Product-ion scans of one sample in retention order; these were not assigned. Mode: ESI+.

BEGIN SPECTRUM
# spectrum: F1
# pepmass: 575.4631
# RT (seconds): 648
peak	ProductMz	rel. int.
1	189.091	2
2	277.212	2
3	281.249	2
4	282.283	2
5	317.211	3
6	319.226	33
7	320.227	3
8	321.241	8
9	459.379	2
10	573.455	10
11	575.464	100
END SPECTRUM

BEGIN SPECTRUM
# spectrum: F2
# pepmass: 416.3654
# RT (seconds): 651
peak	ProductMz	rel. int.
1	95.087	2
2	122.077	1
3	123.080	4
4	135.082	2
5	149.099	1
6	150.069	24
7	151.076	100
8	152.079	13
9	163.077	2
10	164.082	2
11	165.091	2
12	173.096	2
13	177.093	6
14	191.109	18
15	192.117	1
16	205.122	4
17	416.365	20
END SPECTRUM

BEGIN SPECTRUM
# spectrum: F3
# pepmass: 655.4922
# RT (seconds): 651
peak	ProductMz	rel. int.
1	317.211	12
2	318.217	3
3	343.223	3
4	373.245	5
5	491.412	4
6	634.565	3
7	653.397	3
8	653.478	4
9	655.488	100
END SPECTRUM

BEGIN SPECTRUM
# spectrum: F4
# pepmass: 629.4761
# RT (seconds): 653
peak	ProductMz	rel. int.
1	95.088	6
2	151.120	7
3	161.132	7
4	277.213	10
5	317.211	24
6	343.222	12
7	345.238	29
8	351.216	8
9	353.234	9
10	373.234	12
11	615.495	9
12	626.488	10
13	627.448	10
14	627.493	42
15	629.475	100
END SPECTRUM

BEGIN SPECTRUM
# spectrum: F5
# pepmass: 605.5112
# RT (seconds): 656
peak	ProductMz	rel. int.
1	305.241	1
2	321.241	20
3	322.245	4
4	323.256	34
5	324.260	7
6	325.264	1
7	603.496	32
8	605.511	100
END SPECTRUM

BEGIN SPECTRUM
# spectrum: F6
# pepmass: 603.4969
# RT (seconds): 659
peak	ProductMz	rel. int.
1	319.230	5
2	321.240	57
3	322.243	6
4	323.256	15
5	345.242	9
6	600.474	7
7	601.479	18
8	601.525	18
9	603.495	100
END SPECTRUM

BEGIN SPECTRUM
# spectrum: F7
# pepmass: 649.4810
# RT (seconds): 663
peak	ProductMz	rel. int.
1	204.115	7
2	205.117	3
3	361.235	2
4	468.357	15
5	469.364	3
6	646.522	3
7	647.357	3
8	647.437	4
9	647.523	6
10	649.480	100
END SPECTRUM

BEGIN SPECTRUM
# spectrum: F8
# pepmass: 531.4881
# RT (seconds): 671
peak	ProductMz	rel. int.
1	529.426	23
2	531.485	100
END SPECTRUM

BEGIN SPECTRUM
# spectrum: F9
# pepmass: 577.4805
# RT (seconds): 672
peak	ProductMz	rel. int.
1	147.120	3
2	152.106	4
3	279.230	6
4	319.222	6
5	321.251	5
6	574.445	4
7	575.467	100
8	577.480	90
END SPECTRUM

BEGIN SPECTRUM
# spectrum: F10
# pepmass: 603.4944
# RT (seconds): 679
peak	ProductMz	rel. int.
1	275.199	3
2	319.226	31
3	320.230	6
4	321.241	7
5	322.244	3
6	329.168	13
7	345.236	3
8	547.269	3
9	601.479	10
10	603.496	100
END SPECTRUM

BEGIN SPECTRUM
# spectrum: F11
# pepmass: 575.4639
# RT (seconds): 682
peak	ProductMz	rel. int.
1	319.227	11
2	573.441	4
3	573.496	4
4	575.464	100
END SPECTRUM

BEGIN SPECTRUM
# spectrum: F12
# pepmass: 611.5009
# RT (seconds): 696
peak	ProductMz	rel. int.
1	191.182	5
2	221.085	5
3	239.096	14
4	283.270	6
5	285.010	8
6	299.064	20
7	300.064	6
8	325.217	7
9	327.231	9
10	328.230	5
11	331.186	13
12	333.204	100
13	334.212	23
14	335.219	8
15	337.236	6
16	355.069	28
17	356.070	13
18	357.066	6
19	415.038	5
20	609.343	8
21	609.482	44
22	611.497	23
END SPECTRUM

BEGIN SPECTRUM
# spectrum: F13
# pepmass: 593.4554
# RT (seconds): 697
peak	ProductMz	rel. int.
1	327.227	2
2	335.262	1
3	591.489	3
4	593.454	100
END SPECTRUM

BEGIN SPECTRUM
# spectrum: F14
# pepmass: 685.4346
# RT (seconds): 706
peak	ProductMz	rel. int.
1	685.435	100
END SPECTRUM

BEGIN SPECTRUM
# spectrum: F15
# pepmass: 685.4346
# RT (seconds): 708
peak	ProductMz	rel. int.
1	685.435	100
END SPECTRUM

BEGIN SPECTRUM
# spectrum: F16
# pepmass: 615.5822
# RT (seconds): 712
peak	ProductMz	rel. int.
1	211.095	7
2	335.221	16
3	336.225	3
4	339.289	2
5	613.518	7
6	615.579	100
END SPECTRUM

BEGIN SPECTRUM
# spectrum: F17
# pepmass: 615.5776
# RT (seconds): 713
peak	ProductMz	rel. int.
1	211.096	10
2	335.218	13
3	336.224	3
4	612.512	1
5	613.510	3
6	615.580	100
END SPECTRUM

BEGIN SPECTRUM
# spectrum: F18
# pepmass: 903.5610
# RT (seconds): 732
peak	ProductMz	rel. int.
1	460.228	9
2	461.231	2
3	492.252	7
4	493.253	3
5	505.227	8
6	515.251	4
7	519.238	14
8	520.247	45
9	521.250	18
10	533.257	3
11	547.273	3
12	548.279	9
13	549.283	3
14	575.266	6
15	591.260	3
16	593.277	8
17	606.286	41
18	607.288	15
19	608.300	5
20	635.290	5
21	636.286	5
22	703.349	4
23	825.532	3
24	885.549	12
25	886.557	20
26	887.559	9
27	888.573	4
28	903.561	100
END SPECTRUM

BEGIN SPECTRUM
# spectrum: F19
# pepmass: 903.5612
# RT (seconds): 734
peak	ProductMz	rel. int.
1	460.233	6
2	515.246	5
3	519.236	11
4	520.246	19
5	521.241	8
6	547.275	4
7	548.282	10
8	575.267	6
9	593.278	4
10	606.277	13
11	607.284	5
12	661.302	12
13	662.298	5
14	885.554	7
15	886.551	8
16	887.560	4
17	903.559	100
END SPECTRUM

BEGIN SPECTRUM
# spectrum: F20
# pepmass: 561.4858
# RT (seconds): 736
peak	ProductMz	rel. int.
1	279.228	2
2	305.247	7
3	369.098	2
4	401.121	4
5	559.377	2
6	559.424	2
7	559.518	70
8	561.485	100
END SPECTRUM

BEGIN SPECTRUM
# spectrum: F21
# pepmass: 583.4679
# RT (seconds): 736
peak	ProductMz	rel. int.
1	298.311	3
2	301.213	61
3	302.215	11
4	303.223	2
5	311.299	3
6	327.229	100
7	328.230	20
8	329.236	3
9	583.467	64
END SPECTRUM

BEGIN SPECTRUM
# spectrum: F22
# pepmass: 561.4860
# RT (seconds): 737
peak	ProductMz	rel. int.
1	279.226	2
2	305.244	8
3	306.248	1
4	401.120	1
5	559.409	1
6	559.517	15
7	561.485	100
END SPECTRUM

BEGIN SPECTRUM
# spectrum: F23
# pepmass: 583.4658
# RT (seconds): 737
peak	ProductMz	rel. int.
1	298.310	3
2	301.212	52
3	302.215	14
4	303.219	2
5	311.295	2
6	327.228	100
7	328.232	22
8	329.237	1
9	583.468	50
END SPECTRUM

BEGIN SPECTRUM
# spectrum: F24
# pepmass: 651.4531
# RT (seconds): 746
peak	ProductMz	rel. int.
1	301.212	30
2	302.219	9
3	327.228	65
4	328.232	12
5	583.468	100
6	583.541	5
7	584.428	7
8	584.471	30
9	585.474	7
10	649.392	5
11	649.457	5
END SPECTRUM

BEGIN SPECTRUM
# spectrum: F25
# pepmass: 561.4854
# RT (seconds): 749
peak	ProductMz	rel. int.
1	401.120	12
2	559.414	6
3	559.519	100
4	561.484	46
END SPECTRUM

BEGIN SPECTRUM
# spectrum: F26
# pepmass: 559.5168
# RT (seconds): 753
peak	ProductMz	rel. int.
1	401.124	5
2	559.518	100
END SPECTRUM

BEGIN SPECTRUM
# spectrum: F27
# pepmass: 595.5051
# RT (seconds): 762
peak	ProductMz	rel. int.
1	310.312	2
2	317.210	100
3	318.213	20
4	319.218	3
5	595.506	13
END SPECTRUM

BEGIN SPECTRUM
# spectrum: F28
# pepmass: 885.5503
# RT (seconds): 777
peak	ProductMz	rel. int.
1	531.240	9
2	532.236	3
3	545.220	2
4	547.234	61
5	548.236	30
6	549.242	7
7	563.263	2
8	579.261	8
9	580.276	2
10	591.262	6
11	605.242	2
12	606.246	31
13	607.255	100
14	608.259	45
15	609.266	16
16	610.270	5
17	857.547	7
18	885.549	50
END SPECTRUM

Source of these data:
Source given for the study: food metagenome
Mass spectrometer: maXis
Run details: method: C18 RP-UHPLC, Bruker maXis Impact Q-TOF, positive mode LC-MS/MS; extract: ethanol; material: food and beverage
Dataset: Global Foodomics dataset 3500
Tags: food
Repository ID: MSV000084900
